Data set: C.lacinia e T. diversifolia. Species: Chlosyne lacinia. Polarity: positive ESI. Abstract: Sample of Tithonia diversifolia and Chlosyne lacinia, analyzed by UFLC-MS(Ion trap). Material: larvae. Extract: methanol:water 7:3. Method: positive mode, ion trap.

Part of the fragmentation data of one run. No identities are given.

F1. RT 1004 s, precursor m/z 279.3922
(149.148, 344)|(164.188, 55)|(167.180, 39)|(173.117, 20)|(190.961, 22)|(199.224, 31)|(201.093, 117)|(204.211, 30)|(205.144, 257)|(207.179, 20)|(209.086, 31)|(219.139, 1000)|(255.898, 38)|(260.211, 23)|(261.251, 40)

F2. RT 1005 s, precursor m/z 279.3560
(149.106, 440)|(187.242, 38)|(201.142, 205)|(204.862, 23)|(205.124, 186)|(207.054, 31)|(219.124, 1000)|(237.277, 35)|(238.054, 31)|(240.211, 50)|(243.129, 24)|(260.324, 33)

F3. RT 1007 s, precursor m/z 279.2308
(119.149, 61)|(134.179, 29)|(135.179, 125)|(143.149, 51)|(149.141, 374)|(163.084, 25)|(183.086, 82)|(201.055, 284)|(205.118, 166)|(208.179, 106)|(219.138, 1000)|(233.117, 121)|(238.117, 65)|(260.242, 111)

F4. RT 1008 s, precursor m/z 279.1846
(149.178, 402)|(156.086, 66)|(160.207, 52)|(182.211, 79)|(201.080, 123)|(205.107, 249)|(219.107, 1000)|(223.086, 37)|(236.023, 29)|(243.252, 39)|(256.086, 46)|(260.284, 72)

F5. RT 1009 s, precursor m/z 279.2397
(131.124, 39)|(146.179, 70)|(149.114, 521)|(154.117, 55)|(158.086, 50)|(174.131, 60)|(188.242, 63)|(200.967, 67)|(201.184, 90)|(205.122, 234)|(206.211, 57)|(215.180, 65)|(219.131, 1000)|(242.203, 70)|(260.295, 254)|(261.211, 51)

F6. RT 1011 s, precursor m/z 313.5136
(117.086, 22)|(147.180, 40)|(161.152, 35)|(167.187, 24)|(173.223, 132)|(191.167, 43)|(209.231, 75)|(221.190, 35)|(225.177, 26)|(227.129, 25)|(235.294, 34)|(241.239, 156)|(259.298, 243)|(277.277, 1000)|(295.283, 422)

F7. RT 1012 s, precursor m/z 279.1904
(149.110, 489)|(159.117, 31)|(163.148, 48)|(165.211, 57)|(166.148, 29)|(167.086, 22)|(172.148, 39)|(189.242, 26)|(196.242, 52)|(199.149, 21)|(201.211, 125)|(205.052, 280)|(216.273, 30)|(219.115, 1000)|(243.211, 37)|(260.054, 71)

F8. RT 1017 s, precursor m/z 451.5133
(405.235, 1000)|(406.227, 198)|(433.257, 151)

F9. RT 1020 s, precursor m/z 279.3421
(135.117, 22)|(149.127, 444)|(173.182, 58)|(193.086, 48)|(201.127, 177)|(205.016, 205)|(205.207, 23)|(214.273, 31)|(219.113, 1000)|(231.210, 43)|(233.180, 32)|(243.180, 22)|(260.318, 95)

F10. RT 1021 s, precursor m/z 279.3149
(149.136, 485)|(169.055, 40)|(173.196, 53)|(175.210, 22)|(178.211, 43)|(201.117, 195)|(205.191, 85)|(215.206, 81)|(219.129, 1000)|(223.181, 92)

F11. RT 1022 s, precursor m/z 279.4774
(149.145, 315)|(191.242, 24)|(201.124, 152)|(204.197, 74)|(204.785, 38)|(205.118, 226)|(209.242, 20)|(219.154, 1000)|(243.160, 43)|(261.247, 104)

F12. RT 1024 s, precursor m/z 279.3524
(149.178, 303)|(183.148, 22)|(201.095, 49)|(205.101, 178)|(219.092, 1000)|(223.136, 53)|(233.183, 32)|(260.993, 34)
